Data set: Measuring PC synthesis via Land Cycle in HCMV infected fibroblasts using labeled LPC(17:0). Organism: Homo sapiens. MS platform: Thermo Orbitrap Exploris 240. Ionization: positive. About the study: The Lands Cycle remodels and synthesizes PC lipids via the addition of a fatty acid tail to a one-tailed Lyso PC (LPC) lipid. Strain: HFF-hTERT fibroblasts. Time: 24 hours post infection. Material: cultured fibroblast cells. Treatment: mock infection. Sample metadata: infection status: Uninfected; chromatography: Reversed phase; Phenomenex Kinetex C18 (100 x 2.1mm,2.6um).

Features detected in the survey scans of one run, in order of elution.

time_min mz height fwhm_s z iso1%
12.30 724.6594 1.7e5 3 1 43
12.30 803.5461 1.4e5 4 - -
12.30 219.2107 1.3e5 3 - -
12.30 683.6521 1.3e5 6 - -
12.30 273.2577 1.2e5 6 - -
12.30 1346.2489 1.2e5 11 - -
12.30 646.4733 8.7e4 39 - -
12.30 1006.8787 5.8e4 8 - -
12.32 724.6958 5.8e5 6 1 48
12.32 750.7113 4.4e5 7 1 64
12.32 1403.3279 3.7e5 5 1 117
12.32 287.2732 2.3e5 7 - -
12.32 935.8979 2.0e5 3 - -
12.32 934.8948 1.8e5 5 - -
12.32 964.8315 1.4e5 16 1 83
12.32 484.3843 1.4e5 50 - -
12.32 489.4153 1.3e5 14 - -
12.32 215.1794 1.2e5 6 - -
12.32 718.5303 1.2e5 8 - -
12.32 560.4791 1.1e5 36 - -
12.32 713.6479 8.3e4 9 - -
12.32 906.2578 8.0e4 33 - -
12.32 675.5079 7.9e4 10 - -
12.32 1334.2527 7.6e4 9 - -
12.32 880.8306 6.3e4 10 - -
12.33 922.8782 4.0e5 5 1 66
12.33 572.4366 2.5e5 109 - -
12.33 1064.8685 2.1e5 7 - -
12.33 1357.2509 1.8e5 3 1 110
12.33 492.4261 1.2e5 7 - -
12.33 843.7397 1.2e5 5 - -
12.33 642.3422 9.1e4 42 - -
12.33 602.4472 7.7e4 61 - -
12.33 472.2175 6.5e4 7 - -
12.33 484.2753 6.2e4 5 - -
12.35 1559.3757 2.8e5 4 - -
12.35 1307.2345 2.2e5 3 1 84
12.35 1558.3732 1.7e5 5 - -
12.35 978.8375 1.6e5 11 - -
12.35 988.8314 6.3e4 6 - -
12.36 931.7706 5.9e5 7 1 68
12.36 711.6042 4.3e5 4 1 62
12.36 790.7424 4.1e5 4 1 65
12.36 1313.1931 2.8e5 3 - -
12.36 996.8939 2.6e5 8 1 69
12.36 968.8629 2.5e5 7 - -
12.36 1061.9289 1.6e5 12 - -
12.36 1351.2082 1.1e5 6 - -
12.36 429.2399 6.2e4 11 - -
12.36 808.7741 6.0e4 6 - -
12.37 914.8154 5.9e5 8 1 65
12.37 656.6336 1.7e5 10 1 43
12.37 420.2188 7.0e4 44 - -
12.39 603.5344 2.5e5 11 - -
12.39 740.7277 2.3e5 4 - -
12.39 814.7426 2.2e5 3 1 46
12.39 741.7309 2.0e5 4 - -
12.39 765.5929 1.5e5 5 1 60
12.39 947.7454 1.4e5 6 - -
12.39 919.7704 1.3e5 6 - -
12.39 975.7587 1.3e5 6 1 96
12.39 277.1797 8.0e4 31 - -
12.39 764.6386 5.8e4 5 - -
12.39 885.7293 5.7e4 6 - -
12.40 869.7554 4.3e5 6 1 66
12.40 1002.8472 3.0e5 10 1 73
12.40 906.8468 2.3e5 5 1 50
12.40 1060.9251 2.1e5 12 - -
12.40 802.7427 2.1e5 3 1 56
12.40 1022.9097 1.9e5 7 - -
12.40 786.7112 1.7e5 4 - -
12.40 981.7866 1.3e5 7 1 95
12.40 1338.2049 1.2e5 7 1 109
12.40 973.7606 1.1e5 7 1 67
12.40 771.6755 1.1e5 3 - -
12.40 992.7490 8.6e4 5 - -
12.40 1087.9452 8.4e4 16 - -
12.40 490.3891 7.6e4 8 - -
12.40 906.7894 7.0e4 5 - -
12.41 383.3673 1.5e5 8 - -
12.41 1008.8938 9.9e4 8 1 78
12.41 677.6225 8.2e4 5 - -
12.41 429.0885 6.5e4 7 - -
12.43 715.5782 5.3e5 6 1 55
12.43 776.7271 1.6e5 8 1 41
12.43 767.5915 1.1e5 5 1 69
12.43 904.7433 1.1e5 19 - -
12.43 994.8786 1.1e5 7 1 50
12.43 1007.8028 6.2e4 8 - -
12.44 764.7271 5.0e5 6 1 69
12.44 736.6961 4.7e5 6 1 44
12.44 957.7871 4.3e5 7 1 76
12.44 1376.2204 2.3e5 4 1 102
12.44 721.6595 1.7e5 5 1 44
12.44 1023.9129 1.5e5 11 - -
12.44 1371.2658 1.4e5 3 1 127
12.44 878.7276 8.1e4 11 - -
12.44 708.6646 5.6e4 4 - -
12.45 940.8317 4.7e5 9 1 66
12.45 882.7891 1.5e5 9 1 66
12.45 1364.2211 1.0e5 4 1 99
12.45 946.7900 9.6e4 7 - -
12.45 945.7866 8.9e4 7 - -
12.47 908.8041 1.6e5 8 1 76
12.47 966.8833 1.0e5 6 - -
12.47 911.7448 9.0e4 8 1 68
12.47 484.2752 5.8e4 6 - -
12.47 488.3369 4.9e4 13 - -
12.48 1024.9261 2.2e5 7 1 73
12.48 1795.4854 1.6e5 3 1 109
12.48 1794.4850 8.6e4 3 - -
12.48 907.2578 8.5e4 14 - -
12.48 993.9025 8.3e4 6 - -
12.48 992.8993 7.9e4 9 - -
12.50 895.7714 3.4e5 7 - -
12.50 1062.9413 2.9e5 11 1 75
12.50 1317.1154 1.4e5 26 - -
12.50 1052.8631 1.3e5 14 1 77
12.50 371.3672 1.0e5 3 - -
12.50 834.7900 1.0e5 6 1 68
12.50 1048.9255 9.9e4 12 1 75
12.50 918.8833 8.1e4 7 1 68
12.50 991.8504 7.3e4 11 - -
12.50 973.7245 6.7e4 15 - -
12.51 775.6354 3.2e5 4 1 45
12.51 754.7437 1.5e5 5 1 54
12.51 670.6495 1.3e5 4 - -
12.51 764.6389 5.2e4 6 - -
12.51 532.4479 5.2e4 5 - -
12.51 768.7068 5.1e4 15 - -
12.52 854.7738 3.8e5 5 1 67
12.52 675.6047 3.6e5 4 1 49
12.52 968.7689 1.4e5 19 1 81
12.52 983.8027 1.4e5 11 1 80
12.52 1028.8628 8.0e4 16 - -
12.52 288.9219 6.1e4 22 - -
12.54 209.1172 6.0e5 76 - -
12.54 682.6491 6.0e5 8 1 52
12.54 766.7429 5.2e5 8 1 55
12.54 894.8470 5.1e5 4 1 50
12.54 970.8785 2.4e5 11 - -
12.54 908.8625 2.1e5 6 1 62
12.54 949.7608 1.8e5 9 1 62
12.54 703.5790 1.1e5 7 1 45
12.54 877.7242 9.9e4 32 - -
12.54 579.5345 9.5e4 10 - -
12.54 990.8471 8.5e4 13 - -
12.54 840.7588 7.1e4 4 - -
12.54 902.7277 6.6e4 96 - -
12.54 797.6914 5.9e4 3 - -
12.54 551.5032 5.7e4 4 - -
12.55 933.7866 6.4e5 10 1 68
12.55 998.9096 3.6e5 9 1 68
12.55 873.7296 2.7e5 4 1 53
12.55 921.7869 1.2e5 13 1 64
12.55 1015.9353 1.1e5 10 - -
12.55 1318.1185 1.1e5 21 - -
12.55 884.8051 1.0e5 5 1 53
12.55 648.4618 7.8e4 261 - -
12.55 934.8211 5.7e4 3 - -
12.55 974.7278 4.9e4 10 - -
12.56 978.8472 5.9e5 12 1 74
12.56 916.8313 4.9e5 14 1 75
12.56 967.8506 1.3e5 15 - -
12.56 1401.2090 5.0e4 12 - -
12.58 762.7113 3.9e5 5 1 50
12.58 776.7270 1.5e5 5 1 62
12.58 748.6788 9.6e4 3 - -
12.58 470.3686 5.8e4 22 - -
12.59 790.7426 4.9e5 5 1 57
12.59 741.5940 4.8e5 5 1 53
12.59 802.7426 1.6e5 4 - -
12.59 910.8205 1.4e5 5 1 74
12.59 860.8052 1.1e5 5 - -
12.59 1429.2556 1.0e5 3 - -
12.59 703.6377 8.9e4 3 - -
12.59 994.9149 7.5e4 4 - -
12.59 1050.9397 7.1e4 13 - -
12.59 915.7762 6.9e4 4 - -
12.61 425.1742 1.1e5 187 - -
12.61 371.3156 5.0e4 11 - -
12.62 968.7488 6.3e4 6 - -
12.62 580.5379 5.6e4 7 - -
12.62 429.2402 5.3e4 7 - -
12.63 951.7586 1.4e5 5 1 52
12.63 577.5187 1.2e5 7 - -
12.63 531.4622 8.9e4 109 - -
12.63 660.6138 8.6e4 28 - -
12.63 587.4557 5.1e4 5 - -
12.65 966.8474 1.8e5 12 - -
12.65 996.8937 1.4e5 7 1 69
12.65 713.6201 1.3e5 7 - -
12.65 1088.9572 1.2e5 13 - -
12.65 792.7553 1.2e5 8 - -
12.65 605.5501 1.1e5 13 - -
12.65 1319.1279 1.0e5 25 - -
12.65 1029.8662 8.6e4 11 - -
12.66 708.6647 2.1e5 5 1 40
12.66 1009.8182 7.2e4 11 - -
12.67 959.8024 4.2e5 7 1 66
12.67 975.7766 9.9e4 10 1 65
12.69 751.6354 3.3e5 7 1 64
12.69 977.7738 1.2e5 7 1 68
12.69 767.6095 1.1e5 4 - -
12.70 925.7604 4.4e5 7 1 70
12.70 830.7740 4.0e5 7 1 70
12.70 1562.4036 2.2e5 4 1 87
12.70 944.7673 1.2e5 5 2 89
12.70 1066.8853 1.1e5 3 - -
12.70 1870.5024 1.1e5 3 1 110
12.70 574.3162 7.4e4 27 - -
12.70 665.4601 7.1e4 30 - -
12.70 994.7643 6.4e4 4 - -
12.70 462.2658 5.9e4 114 - -
12.71 691.5783 4.4e5 5 1 52
12.71 740.7274 3.6e5 5 1 56
12.71 712.6960 3.1e5 5 1 44
12.71 1004.8626 2.9e5 11 1 63
12.71 1407.3593 2.4e5 3 1 110
12.71 1307.2420 1.7e5 3 - -
12.71 908.8776 1.1e5 3 1 76
12.71 1065.8816 9.9e4 4 - -
12.71 834.7899 9.9e4 4 - -
12.71 1344.1952 9.5e4 3 - -
12.71 1010.8210 9.2e4 5 - -
12.71 603.5344 9.1e4 9 - -
12.71 726.7113 8.6e4 3 - -
12.71 720.4099 7.4e4 16 - -
12.71 815.7449 6.8e4 3 - -
12.71 895.8870 6.7e4 3 - -
12.71 447.1561 6.5e4 28 - -
12.71 681.4832 5.5e4 18 - -
12.71 766.5800 5.0e4 63 - -
12.73 753.7306 1.1e5 7 - -
12.73 816.7589 7.6e4 6 - -
12.73 1320.1338 7.3e4 23 - -
12.73 626.2331 6.3e4 26 - -
12.73 355.0698 5.3e4 16 - -
12.74 866.8157 4.8e5 6 1 58
12.74 1354.2366 3.4e5 4 1 124
12.74 752.7271 1.4e5 8 - -
12.74 762.2159 5.6e4 5 - -
12.76 1349.2814 2.1e5 4 1 102
12.76 951.9130 2.0e5 6 - -
12.76 778.7428 1.3e5 4 1 61
12.76 1089.9612 1.1e5 12 - -
12.76 992.8623 1.1e5 9 1 69
12.76 871.7714 7.5e4 7 - -
12.76 710.6801 5.8e4 3 - -
12.77 1380.2522 5.1e5 4 1 102
12.77 717.5940 4.7e5 5 1 53
12.77 766.7426 4.4e5 6 1 61
12.77 1375.2969 3.1e5 4 1 99
12.77 972.8943 2.6e5 10 - -
12.77 947.8025 1.3e5 6 1 61
12.77 769.6067 1.2e5 4 - -
12.77 467.2211 7.7e4 186 - -
12.77 1051.9444 7.1e4 19 - -
12.78 942.8471 6.2e5 7 1 71
12.78 738.7117 4.0e5 6 1 48
12.78 723.6752 1.4e5 5 - -
12.78 1030.8785 1.2e5 9 1 78
12.78 1091.8975 7.7e4 3 - -
12.78 860.8054 7.6e4 6 - -
12.78 967.8293 5.1e4 3 - -
12.80 935.8023 5.7e5 11 1 63
12.80 836.8052 3.8e5 5 1 60
12.80 1000.9254 3.7e5 9 1 71
12.80 734.6804 3.3e5 4 1 47
12.80 920.8989 3.2e5 5 1 62
12.80 1064.9570 3.1e5 8 1 84
12.80 1026.9413 2.9e5 7 1 80
12.80 739.6357 2.0e5 4 1 55
12.80 818.7741 1.9e5 4 - -
12.80 819.7777 1.8e5 4 - -
12.80 841.7606 1.6e5 7 - -
12.80 985.8183 1.6e5 9 1 68
12.80 951.7768 1.3e5 7 - -
12.80 906.8831 8.8e4 3 - -
12.80 563.5395 6.2e4 5 - -
12.80 1022.9103 6.0e4 9 - -
12.81 976.9253 4.5e5 7 1 69
12.81 973.8976 2.3e5 9 - -
12.81 1346.1503 1.7e5 24 - -
12.81 788.6158 1.4e5 3 - -
12.81 910.8200 1.3e5 6 1 58
12.81 786.5989 1.1e5 7 - -
12.81 884.8052 7.3e4 7 - -
12.81 994.9145 6.8e4 7 1 86
12.81 663.6115 5.4e4 26 - -
12.81 804.7581 5.1e4 8 - -
12.82 772.6957 5.0e5 5 1 64
12.82 856.7893 3.2e5 5 1 64
12.82 777.6511 2.3e5 5 1 66
12.82 968.8629 2.0e5 12 1 79
12.82 904.7433 7.6e4 39 - -
12.82 855.7400 5.8e4 19 - -
12.84 897.7878 1.2e5 7 - -
12.84 952.7798 8.4e4 13 - -
12.84 1053.9603 7.8e4 10 - -
12.84 886.8205 5.0e4 9 - -
12.85 689.6203 1.2e5 6 1 48
12.85 1042.8573 7.0e4 3 - -
12.85 907.2578 5.6e4 7 - -
12.85 454.2280 5.1e4 6 - -
12.87 862.8209 3.4e5 7 1 52
12.87 867.7764 1.5e5 7 1 63
12.88 946.9148 2.1e5 7 1 71
12.88 980.2771 6.8e4 3 2 122
12.89 918.8470 4.5e5 8 1 70
12.89 1002.9415 2.3e5 8 1 68
12.89 743.6099 1.5e5 6 1 49
12.89 764.7272 1.4e5 5 - -
12.89 792.7584 1.1e5 7 1 68
12.89 1945.5215 4.9e4 4 - -
12.91 923.8022 1.1e5 7 1 80
12.91 1429.2401 7.4e4 29 - -
12.91 992.8424 6.0e4 3 - -
12.91 1350.1020 5.4e4 16 1 93
12.91 942.8261 4.9e4 7 - -
12.92 1006.8783 2.7e5 9 1 76
12.92 1090.9733 1.3e5 11 1 98
12.92 677.6201 9.0e4 3 - -
12.92 912.8364 7.5e4 6 1 65
12.92 996.9306 5.6e4 4 1 57
12.95 950.9101 5.0e5 5 1 67
12.95 922.8783 3.0e5 5 1 65
12.95 1345.1467 2.0e5 25 - -
12.95 901.7611 1.9e5 4 1 53
12.95 936.8945 1.5e5 7 - -
12.95 1011.8340 8.4e4 8 1 65
12.95 888.8366 7.9e4 8 1 62
12.95 972.9305 6.7e4 9 - -
12.95 1430.2436 6.4e4 17 1 112
12.95 579.5345 6.4e4 6 - -
12.95 482.4284 5.0e4 23 - -
12.96 961.8182 3.5e5 9 1 76
12.96 798.7114 1.3e5 5 - -
12.96 999.9131 9.0e4 10 - -
12.96 978.7957 7.8e4 8 - -
12.96 977.7924 7.5e4 8 - -
12.96 882.8053 5.3e4 3 - -
12.97 994.8786 7.4e4 10 1 66
13.00 715.6358 2.1e5 5 1 58
13.00 710.6804 1.6e5 5 1 64
13.00 794.7742 1.5e5 7 1 63
13.02 948.8945 3.9e5 5 1 60
13.02 944.8629 2.8e5 13 1 63
13.02 1052.9571 9.7e4 9 - -
13.02 1029.9601 9.1e4 7 - -
13.02 949.8186 6.6e4 11 - -
13.02 1432.2573 6.3e4 10 - -
13.03 818.7740 4.3e5 4 1 49
13.03 1066.9731 3.5e5 7 1 73
13.03 790.7427 2.8e5 4 1 57
13.03 927.7763 2.5e5 5 1 58
13.03 987.8339 1.6e5 8 1 72
13.03 1347.1597 1.4e5 16 1 95
13.03 775.7063 1.3e5 4 - -
13.03 804.7582 9.6e4 4 - -
13.03 938.8516 6.4e4 7 1 79
13.03 605.5502 5.5e4 7 - -
13.04 769.6250 3.5e5 5 1 63
13.04 517.2196 5.1e4 31 - -
13.06 626.2330 5.1e4 21 - -
13.07 1017.7864 9.7e4 4 2 140
13.07 912.8354 6.1e4 3 - -
13.07 943.8507 4.9e4 5 - -
13.08 937.8180 4.8e5 7 1 71
13.08 1002.9411 2.0e5 7 1 89
13.08 974.9104 1.5e5 10 1 68
13.08 736.6963 8.5e4 6 - -
13.08 741.6513 6.3e4 5 - -
13.10 953.7922 9.8e4 7 1 51
13.10 820.7871 6.3e4 7 1 71
13.10 1018.8574 5.4e4 11 1 87
13.14 970.8785 2.2e5 9 1 60
13.14 968.8418 2.1e5 5 1 58
13.14 838.8209 1.7e5 5 1 47
13.14 1032.8942 1.5e5 12 1 74
13.14 922.9145 1.4e5 5 1 69
13.14 1054.9725 9.2e4 9 1 71
13.14 843.7765 9.2e4 5 1 48
13.14 1052.9359 9.0e4 4 1 95
13.14 998.9467 5.2e4 4 1 89
13.15 959.8821 6.2e5 12 - -
13.15 774.7115 5.4e5 5 1 68
13.15 779.6668 2.6e5 6 1 63
13.15 1028.9567 1.3e5 20 - -
13.15 894.8472 1.1e5 10 1 77
13.15 1000.9255 8.3e4 9 - -
13.15 1116.9889 7.7e4 6 1 65
13.15 795.6409 7.2e4 5 - -
13.15 914.8520 6.8e4 6 1 75
13.15 816.7586 5.2e4 3 - -
13.15 975.8341 5.0e4 7 - -
13.15 341.3049 5.0e4 10 - -
13.17 858.8050 3.9e5 6 1 74
13.17 1008.8942 2.4e5 10 1 69
13.17 963.8340 2.2e5 10 1 70
